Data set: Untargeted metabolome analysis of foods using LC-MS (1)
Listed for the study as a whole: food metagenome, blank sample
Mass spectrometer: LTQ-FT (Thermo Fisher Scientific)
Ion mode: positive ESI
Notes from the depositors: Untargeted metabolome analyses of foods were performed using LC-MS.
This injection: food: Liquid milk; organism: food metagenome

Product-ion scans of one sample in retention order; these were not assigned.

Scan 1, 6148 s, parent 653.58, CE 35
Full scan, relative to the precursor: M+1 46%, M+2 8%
Peak m/z   Abund
312.901    8.2
351.265    8.7
383.384    55.3
385.305    9.9
389.351    31.4
401.360    20.3
430.052    10.1
443.401    12.6
471.502    10.7
509.487    100.0
526.973    27.0
579.515    23.8
583.548    8.0
597.289    9.7
599.532    17.0
604.609    14.2
635.473    74.2
636.827    7.1

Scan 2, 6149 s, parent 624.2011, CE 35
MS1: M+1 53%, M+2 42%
Peak m/z   Abund
258.200    12.6
261.299    15.1
341.163    13.9
343.086    20.0
354.990    13.8
371.220    14.8
373.261    100.0
391.059    36.7
414.292    21.7
433.188    15.5
523.481    12.8
551.408    27.3
557.375    21.7
571.263    16.0
575.628    12.5
579.581    14.7
594.287    16.0
606.444    12.4

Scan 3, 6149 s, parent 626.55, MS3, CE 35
Peak m/z   Abund
176.113    3.2
341.465    11.0
373.319    100.0
374.260    48.1
390.050    29.1
391.481    5.4
392.312    5.1

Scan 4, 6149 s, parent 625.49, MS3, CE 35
Peak m/z   Abund
373.193    100.0
390.794    5.1
391.401    11.4
414.049    11.2
567.726    2.4

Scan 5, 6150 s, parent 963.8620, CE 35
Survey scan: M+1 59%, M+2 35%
Peak m/z   Abund
373.336    5.3
625.464    100.0
642.706    10.8
643.450    4.8
666.008    3.6
889.907    9.3
945.928    2.0

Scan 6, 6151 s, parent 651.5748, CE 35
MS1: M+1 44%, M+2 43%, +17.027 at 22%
Peak m/z   Abund
206.930    3.8
232.878    3.3
247.276    4.4
292.942    3.1
303.380    5.4
325.669    4.4
328.744    3.7
351.415    11.4
369.328    33.1
399.310    9.9
401.238    4.8
473.324    3.8
531.775    6.3
539.351    3.4
577.733    100.0
595.041    37.5
617.787    7.1
633.682    11.5

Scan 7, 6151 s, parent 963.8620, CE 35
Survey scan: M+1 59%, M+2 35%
Peak m/z   Abund
373.250    5.3
374.654    2.5
390.946    2.1
414.174    3.7
578.286    3.0
625.476    85.0
626.555    100.0
642.937    26.0
643.862    14.9
644.489    4.9
666.252    9.3
667.189    5.6
890.291    8.4
891.034    11.9
946.249    2.2

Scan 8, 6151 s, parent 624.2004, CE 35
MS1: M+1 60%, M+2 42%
Peak m/z   Abund
354.983    17.3
355.874    18.9
373.157    100.0
391.076    16.4
411.850    8.4
429.849    12.8
443.374    7.5
459.337    6.5
478.956    9.9
488.321    10.4
493.282    6.5
537.245    10.7
575.328    8.8
578.203    6.4
582.337    12.4
592.843    10.6
597.685    12.1
607.790    11.8

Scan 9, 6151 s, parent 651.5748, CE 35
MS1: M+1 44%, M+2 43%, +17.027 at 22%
Peak m/z   Abund
190.889    12.1
243.014    4.8
266.773    4.0
280.797    9.2
294.007    29.0
311.120    33.3
326.135    7.4
351.220    20.4
370.313    29.5
401.436    7.5
577.541    39.9
578.594    100.0
582.090    6.6
596.189    9.8
600.561    7.4
606.294    4.0
607.377    10.6
634.641    4.7

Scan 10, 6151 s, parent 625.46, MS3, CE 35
Peak m/z   Abund
371.278    9.6
372.706    4.7
373.344    100.0
389.087    5.2
390.779    6.4
391.418    14.3
413.868    10.1

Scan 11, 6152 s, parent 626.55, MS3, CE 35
Peak m/z   Abund
372.580    9.8
373.227    100.0
374.249    36.7
389.017    3.6
391.037    16.9
392.167    7.1
415.095    2.3
607.214    2.0

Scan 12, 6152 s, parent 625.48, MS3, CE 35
Peak m/z   Abund
371.257    3.7
373.317    100.0
389.563    7.1
391.061    16.2
414.065    24.4
586.225    9.9

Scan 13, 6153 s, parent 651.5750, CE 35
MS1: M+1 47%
Peak m/z   Abund
223.267    4.6
241.079    3.3
255.259    2.1
307.298    2.9
325.184    2.6
331.196    7.0
349.821    2.3
351.124    18.1
369.180    26.5
397.428    2.7
577.067    9.2
577.693    100.0
579.768    4.2
595.275    29.8
603.488    2.0
615.556    2.5
632.848    3.6
633.555    9.8

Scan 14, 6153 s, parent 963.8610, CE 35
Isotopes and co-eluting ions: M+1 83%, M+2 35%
Peak m/z   Abund
373.427    7.7
429.432    4.3
625.476    100.0
642.313    3.5
643.062    16.7
665.773    4.1
889.965    11.9

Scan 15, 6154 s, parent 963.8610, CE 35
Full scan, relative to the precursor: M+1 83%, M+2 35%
Peak m/z   Abund
373.314    5.1
374.198    8.3
389.324    2.5
429.425    9.3
430.828    2.3
625.459    100.0
626.503    92.4
642.943    20.0
643.851    14.7
665.712    3.5
666.720    11.0
830.558    2.1
890.573    9.9
891.185    7.1

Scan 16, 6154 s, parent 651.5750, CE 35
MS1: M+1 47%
Peak m/z   Abund
239.044    10.9
311.005    12.6
316.169    23.8
352.437    10.3
370.232    17.2
390.350    6.8
406.999    5.8
484.437    12.5
559.722    7.8
569.787    6.8
577.549    68.3
578.649    100.0
585.670    5.3
594.914    14.0
596.469    78.2
603.564    10.7
635.470    4.8

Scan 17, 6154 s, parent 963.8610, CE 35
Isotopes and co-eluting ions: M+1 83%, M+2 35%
Peak m/z   Abund
277.145    5.6
375.270    2.1
388.968    3.0
485.560    6.4
625.448    40.7
626.535    100.0
627.516    69.1
642.553    12.2
643.376    8.6
644.818    25.0
646.235    4.9
666.732    4.2
667.867    9.1
701.291    6.5
737.649    5.3
890.941    11.8
891.954    15.6
948.150    3.7

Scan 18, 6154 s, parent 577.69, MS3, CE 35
Peak m/z   Abund
225.234    8.8
247.228    14.0
325.428    100.0
367.555    13.5
479.708    5.3
521.415    11.8
550.046    3.7
559.747    3.2
561.658    4.2

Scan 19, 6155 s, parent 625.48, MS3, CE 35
Peak m/z   Abund
227.659    2.6
373.300    100.0
390.495    2.9
391.153    16.3
522.546    5.8

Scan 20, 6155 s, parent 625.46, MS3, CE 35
Peak m/z   Abund
371.126    3.3
373.279    100.0
390.605    2.2
391.308    10.4
419.097    10.0

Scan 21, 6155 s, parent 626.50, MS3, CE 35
Peak m/z   Abund
371.285    4.0
373.215    100.0
374.312    29.6
390.813    24.3
392.066    6.7
414.207    7.4

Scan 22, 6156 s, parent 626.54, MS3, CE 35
Peak m/z   Abund
186.696    20.2
373.322    100.0
374.725    39.9
391.428    13.8

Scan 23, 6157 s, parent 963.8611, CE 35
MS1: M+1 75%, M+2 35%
Peak m/z   Abund
373.349    3.9
429.465    2.3
430.403    2.1
625.504    100.0
626.492    73.7
642.664    9.3
643.688    21.4
644.563    4.4
666.001    7.9
889.981    8.7
890.966    8.7

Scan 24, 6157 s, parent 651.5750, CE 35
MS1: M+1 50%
Peak m/z   Abund
294.314    3.3
295.706    3.3
351.339    13.6
352.146    10.2
361.412    3.2
368.744    5.2
369.413    44.3
370.271    16.1
513.472    3.4
550.724    4.1
577.578    76.3
578.564    100.0
582.860    3.8
595.296    29.4
596.260    28.0
633.998    5.3
634.648    12.6
635.803    5.5

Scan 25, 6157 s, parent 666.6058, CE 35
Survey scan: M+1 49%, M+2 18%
Peak m/z   Abund
292.013    6.8
311.227    5.3
327.125    100.0
371.964    3.2
457.351    10.4
549.270    3.9
581.597    10.4
589.034    5.4
610.602    7.1
622.549    9.7
626.029    5.4
629.861    8.0
630.551    6.6
631.763    29.2
634.384    6.6
635.462    10.9
648.274    46.4
648.944    54.9

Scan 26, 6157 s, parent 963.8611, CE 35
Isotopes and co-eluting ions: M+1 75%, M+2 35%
Peak m/z   Abund
374.395    5.5
391.692    7.9
393.360    6.3
447.838    5.5
541.434    4.2
625.627    37.2
626.472    68.4
627.408    100.0
637.219    9.7
643.441    11.4
644.066    14.2
645.061    25.4
666.338    17.7
667.054    3.1
667.924    15.9
774.888    8.1
821.162    3.8
892.117    11.4

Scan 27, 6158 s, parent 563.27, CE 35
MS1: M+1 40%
Peak m/z   Abund
431.378    5.0
432.408    3.3
445.459    2.4
472.316    2.1
473.340    2.1
485.370    6.1
486.409    2.9
489.423    5.0
490.340    23.2
491.331    13.8
492.261    2.0
503.573    36.5
504.452    100.0
505.415    39.8
545.391    59.0
546.418    16.5
548.552    4.8
549.424    2.9

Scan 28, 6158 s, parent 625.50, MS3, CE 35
Peak m/z   Abund
371.294    2.9
373.349    100.0
388.134    4.7
389.471    3.6
390.975    31.2
413.919    6.4

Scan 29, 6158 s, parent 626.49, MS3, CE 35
Peak m/z   Abund
371.493    8.4
372.465    15.7
373.290    100.0
374.378    41.2
391.099    22.2
392.014    15.2
414.217    28.0
609.535    4.2

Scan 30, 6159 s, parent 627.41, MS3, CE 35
Peak m/z   Abund
357.337    6.0
372.461    8.7
373.212    61.2
374.306    100.0
375.154    43.8
391.985    16.1
392.990    23.3
414.220    7.4
415.252    4.7
541.222    7.1

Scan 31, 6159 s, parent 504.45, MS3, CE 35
Peak m/z   Abund
339.356    2.4
431.321    29.5
432.303    13.4
444.374    5.9
445.427    97.3
446.349    37.8
459.392    32.0
460.421    25.9
461.345    5.2
477.441    3.7
485.238    4.0
486.295    5.8
488.238    7.3
489.367    100.0
490.415    39.2

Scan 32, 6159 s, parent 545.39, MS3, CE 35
Peak m/z   Abund
417.727    2.3
432.274    5.2
453.548    5.5
473.482    12.3
474.461    8.9
485.466    20.6
486.344    13.3
487.567    7.6
490.557    17.0
491.454    100.0
492.506    28.8
500.357    3.6
502.527    3.3
503.439    40.6
504.481    25.4
517.503    7.5
518.611    3.2
527.538    13.2

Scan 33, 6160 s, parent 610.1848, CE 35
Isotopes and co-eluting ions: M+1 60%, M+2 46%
Peak m/z   Abund
221.141    3.8
267.085    14.5
281.260    10.5
339.010    2.1
355.070    100.0
370.959    5.3
592.394    2.7

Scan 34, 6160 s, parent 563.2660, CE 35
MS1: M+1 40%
Peak m/z   Abund
431.337    3.6
432.492    2.2
445.497    3.5
473.383    2.3
485.428    5.2
489.292    4.3
490.386    17.1
491.492    10.8
492.406    2.7
503.334    17.8
504.368    100.0
505.473    30.7
545.345    40.5
546.445    16.2
548.384    5.8

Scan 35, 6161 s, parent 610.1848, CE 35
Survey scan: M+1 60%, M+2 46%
Peak m/z   Abund
178.982    2.1
222.077    2.4
267.101    17.9
268.022    4.8
281.093    6.2
355.009    100.0
356.170    54.4
371.187    3.6
578.200    6.4

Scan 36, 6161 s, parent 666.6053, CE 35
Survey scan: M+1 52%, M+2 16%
Peak m/z   Abund
311.224    11.3
327.335    38.0
328.304    100.0
354.943    14.7
358.441    15.8
384.029    11.1
431.420    11.9
450.487    13.4
521.101    29.1
581.432    30.2
596.248    12.3
605.957    15.0
617.292    17.5
621.515    17.3
622.753    11.5
647.699    12.5
648.379    93.0
649.112    15.6

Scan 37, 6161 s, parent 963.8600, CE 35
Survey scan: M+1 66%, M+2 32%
Peak m/z   Abund
374.323    8.5
415.141    3.7
625.334    25.4
626.533    100.0
627.605    39.3
643.140    2.4
644.017    12.7
644.978    7.0
665.551    5.1
667.059    2.8
668.093    8.7
701.739    5.2
891.369    8.2
892.777    4.5
915.285    4.5
947.262    6.5

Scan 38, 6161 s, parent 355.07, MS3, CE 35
Peak m/z   Abund
267.063    100.0
284.971    10.1
307.913    3.1
339.198    2.7

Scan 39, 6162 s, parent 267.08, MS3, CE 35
Peak m/z   Abund
251.075    100.0

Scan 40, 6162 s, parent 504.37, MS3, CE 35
Peak m/z   Abund
309.250    2.9
418.348    4.1
429.341    3.4
431.280    48.8
432.406    19.2
445.299    100.0
446.455    39.9
459.313    39.8
460.540    29.6
463.280    2.1
476.537    2.1
489.388    82.0
490.406    42.6

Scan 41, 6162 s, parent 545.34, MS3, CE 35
Peak m/z   Abund
443.260    3.5
457.521    3.5
467.694    3.3
471.553    4.7
472.529    8.7
473.414    13.7
485.471    19.2
486.479    14.3
487.576    4.2
490.319    38.2
491.326    100.0
492.504    32.5
501.663    4.6
503.460    30.4
504.384    6.4
517.255    13.5
527.295    14.2
530.338    7.2

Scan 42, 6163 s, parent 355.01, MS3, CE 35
Peak m/z   Abund
267.037    100.0
284.922    8.8
339.055    6.3

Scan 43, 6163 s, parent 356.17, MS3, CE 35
Peak m/z   Abund
267.060    29.4
268.040    100.0
284.964    3.6
285.822    12.7
308.886    4.8
310.062    2.2
340.297    3.3

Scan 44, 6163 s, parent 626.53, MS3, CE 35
Peak m/z   Abund
294.130    14.6
373.280    85.7
374.317    100.0
391.546    84.4

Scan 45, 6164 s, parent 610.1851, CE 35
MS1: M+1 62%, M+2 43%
Peak m/z   Abund
221.140    3.8
250.887    2.1
267.112    14.0
281.165    6.9
284.995    2.2
355.068    100.0
371.043    6.5
577.046    2.2
591.539    3.6

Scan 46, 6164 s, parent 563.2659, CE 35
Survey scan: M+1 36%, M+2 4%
Peak m/z   Abund
431.333    5.7
472.523    3.7
473.427    4.7
485.357    2.5
489.415    5.1
490.300    14.5
491.461    10.2
492.570    2.2
503.398    20.7
504.389    100.0
505.380    33.0
545.358    39.1
546.370    16.6
548.460    9.4

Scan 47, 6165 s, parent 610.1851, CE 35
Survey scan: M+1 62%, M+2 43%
Peak m/z   Abund
221.210    3.8
267.068    19.9
268.152    9.7
281.110    7.4
282.120    3.1
284.898    2.6
355.091    100.0
356.167    62.4
370.991    9.1
371.956    4.0
576.836    2.3
577.915    2.9
592.784    4.3

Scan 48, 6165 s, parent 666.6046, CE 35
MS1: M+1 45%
Peak m/z   Abund
311.701    34.7
327.347    74.1
334.390    15.4
348.195    11.3
353.287    23.6
361.857    14.3
401.141    21.0
415.156    36.0
507.762    21.5
549.262    14.9
550.753    15.6
599.453    29.3
620.405    15.3
622.327    20.1
634.065    17.8
647.689    33.1
648.506    100.0
649.628    43.9

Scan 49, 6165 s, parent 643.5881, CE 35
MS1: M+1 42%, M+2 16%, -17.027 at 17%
Peak m/z   Abund
222.240    29.5
226.052    13.8
295.823    24.9
319.295    16.1
413.308    34.8
416.145    12.2
433.853    31.0
481.231    13.0
508.059    41.9
537.440    15.3
543.950    19.0
575.039    20.1
594.257    16.3
607.218    39.8
611.708    20.7
612.450    42.4
626.070    100.0
626.766    37.4

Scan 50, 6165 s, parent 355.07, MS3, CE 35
Peak m/z   Abund
267.011    100.0
284.930    10.3
339.114    3.2

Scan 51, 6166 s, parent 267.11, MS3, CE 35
Peak m/z   Abund
250.960    100.0

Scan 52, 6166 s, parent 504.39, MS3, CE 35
Peak m/z   Abund
430.269    4.3
431.330    38.1
432.437    12.7
444.801    25.8
445.418    100.0
446.414    33.1
459.415    38.6
460.545    22.7
461.481    2.6
476.531    3.2
486.130    2.8
488.782    6.7
489.387    82.0
490.366    32.3

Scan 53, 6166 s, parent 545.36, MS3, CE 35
Peak m/z   Abund
432.429    2.7
444.272    2.2
459.422    2.1
471.344    3.7
472.427    14.2
473.402    11.2
481.478    4.8
485.388    25.9
486.282    9.8
490.368    23.1
491.440    100.0
492.305    26.3
503.354    39.3
504.346    20.2
518.393    6.0
528.284    2.7
530.353    2.2

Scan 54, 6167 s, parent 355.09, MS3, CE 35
Peak m/z   Abund
267.050    100.0
284.916    9.7
308.005    2.1
339.338    2.1

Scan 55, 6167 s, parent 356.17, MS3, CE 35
Peak m/z   Abund
267.048    36.1
267.991    100.0
269.946    2.7
284.911    2.7
285.959    11.4
308.949    3.0
340.100    2.1

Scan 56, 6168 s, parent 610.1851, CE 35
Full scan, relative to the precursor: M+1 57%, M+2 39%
Peak m/z   Abund
221.172    4.1
267.120    12.2
281.176    10.5
355.137    100.0
371.046    6.2
577.173    5.2
591.538    3.1

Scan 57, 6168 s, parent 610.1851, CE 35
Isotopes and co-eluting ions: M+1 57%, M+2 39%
Peak m/z   Abund
221.099    5.6
267.067    15.7
268.077    8.4
281.104    6.5
282.077    3.2
355.042    100.0
356.146    37.9
371.010    5.7
415.070    2.0
576.902    2.0
592.816    4.8

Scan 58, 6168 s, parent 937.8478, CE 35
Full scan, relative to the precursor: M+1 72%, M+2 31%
Peak m/z   Abund
373.349    4.5
390.759    4.8
429.393    15.1
431.016    3.9
625.571    100.0
627.714    2.4
642.511    5.6
643.390    25.3
644.231    8.4
647.883    3.3
665.510    7.7
666.335    2.0
681.125    2.1
863.723    3.3
888.281    3.1

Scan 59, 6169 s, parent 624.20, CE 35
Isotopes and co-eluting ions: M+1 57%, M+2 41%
Peak m/z   Abund
232.994    10.1
236.936    8.8
328.315    15.5
355.148    100.0
371.164    41.9
434.125    17.5
450.487    10.1
458.770    13.3
479.799    32.2
489.023    36.1
505.299    15.6
526.309    16.3
564.853    18.5
574.305    8.0
579.365    10.9
588.000    15.8
605.501    10.6
606.640    18.8

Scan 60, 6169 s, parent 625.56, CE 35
Peak m/z   Abund
183.075    6.7
206.865    3.6
311.130    9.5
355.824    16.1
357.290    4.2
368.866    3.8
371.080    5.9
373.374    37.5
390.967    4.6
467.174    9.2
481.733    4.3
492.073    4.2
521.229    5.0
551.580    100.0
568.834    21.3
575.686    12.4
607.434    10.2
608.052    12.2

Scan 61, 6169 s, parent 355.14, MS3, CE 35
Peak m/z   Abund
267.097    100.0
285.056    12.2
307.956    3.1
339.213    4.8

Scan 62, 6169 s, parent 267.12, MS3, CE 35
Peak m/z   Abund
251.155    100.0

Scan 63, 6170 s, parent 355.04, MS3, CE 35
Peak m/z   Abund
267.098    100.0
284.945    15.1
307.977    2.8
339.107    3.6

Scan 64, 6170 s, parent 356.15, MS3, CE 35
Peak m/z   Abund
121.821    14.3
267.211    84.2
268.058    100.0
268.772    5.8
284.953    4.4
285.963    2.6

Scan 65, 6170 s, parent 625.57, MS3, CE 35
Peak m/z   Abund
371.570    7.1
373.289    100.0
389.998    3.8
391.171    28.1
414.166    6.5

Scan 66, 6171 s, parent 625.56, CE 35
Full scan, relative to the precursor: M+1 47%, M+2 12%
Peak m/z   Abund
267.056    5.9
312.706    4.4
351.340    15.5
355.119    6.1
356.110    3.1
369.295    17.3
373.223    30.3
391.048    14.2
456.416    2.9
474.744    3.0
480.588    2.8
551.548    100.0
569.072    28.7
591.198    7.6
593.522    3.8
606.797    2.8
607.684    14.2
608.553    3.0

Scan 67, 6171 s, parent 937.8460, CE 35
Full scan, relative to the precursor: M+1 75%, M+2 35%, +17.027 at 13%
Peak m/z   Abund
373.301    8.1
374.225    2.7
391.065    5.2
417.249    2.6
429.472    7.3
436.312    2.3
625.536    100.0
626.476    96.0
627.420    2.9
642.696    11.8
643.488    14.3
644.192    6.2
644.803    5.8
665.679    3.3
667.616    2.3
864.036    6.9
864.924    8.8

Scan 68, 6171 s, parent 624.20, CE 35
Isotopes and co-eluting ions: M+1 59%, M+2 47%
Peak m/z   Abund
251.301    12.1
308.931    9.1
355.071    100.0
371.226    40.1
378.017    16.2
396.396    7.2
441.275    10.6
460.012    10.9
499.296    11.1
521.551    14.6
556.168    13.8
565.288    9.9
575.450    33.1
577.371    7.3
579.247    9.1
579.961    11.7
605.429    32.4
606.464    29.7

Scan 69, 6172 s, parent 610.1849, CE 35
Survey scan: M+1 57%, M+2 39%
Peak m/z   Abund
221.177    5.2
267.046    14.1
268.060    7.2
268.951    13.7
281.235    7.4
282.032    11.3
355.072    93.5
356.093    100.0
357.062    79.5
371.315    3.8
372.343    4.5
373.227    5.6
416.071    4.3
490.927    3.8
577.906    5.0
578.866    5.0
594.039    3.5
595.210    10.3

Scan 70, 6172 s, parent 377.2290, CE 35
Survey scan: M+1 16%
Peak m/z   Abund
156.013    100.0
247.970    3.2
359.260    3.5

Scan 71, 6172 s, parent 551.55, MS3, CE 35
Peak m/z   Abund
253.153    50.6
272.638    12.9
295.308    14.5
297.565    27.1
299.508    20.3
317.063    39.9
397.452    20.9
439.894    43.5
513.356    12.1
535.869    100.0

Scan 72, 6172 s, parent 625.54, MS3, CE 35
Peak m/z   Abund
256.069    6.1
373.106    100.0
389.246    22.0

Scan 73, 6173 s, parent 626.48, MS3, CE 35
Peak m/z   Abund
373.235    100.0
374.264    40.1
390.640    14.6
391.462    7.0
413.943    12.2
414.839    21.9

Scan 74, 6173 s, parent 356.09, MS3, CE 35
Peak m/z   Abund
266.944    38.5
267.983    100.0
285.047    5.0
285.845    14.1
309.039    3.2
340.051    12.0
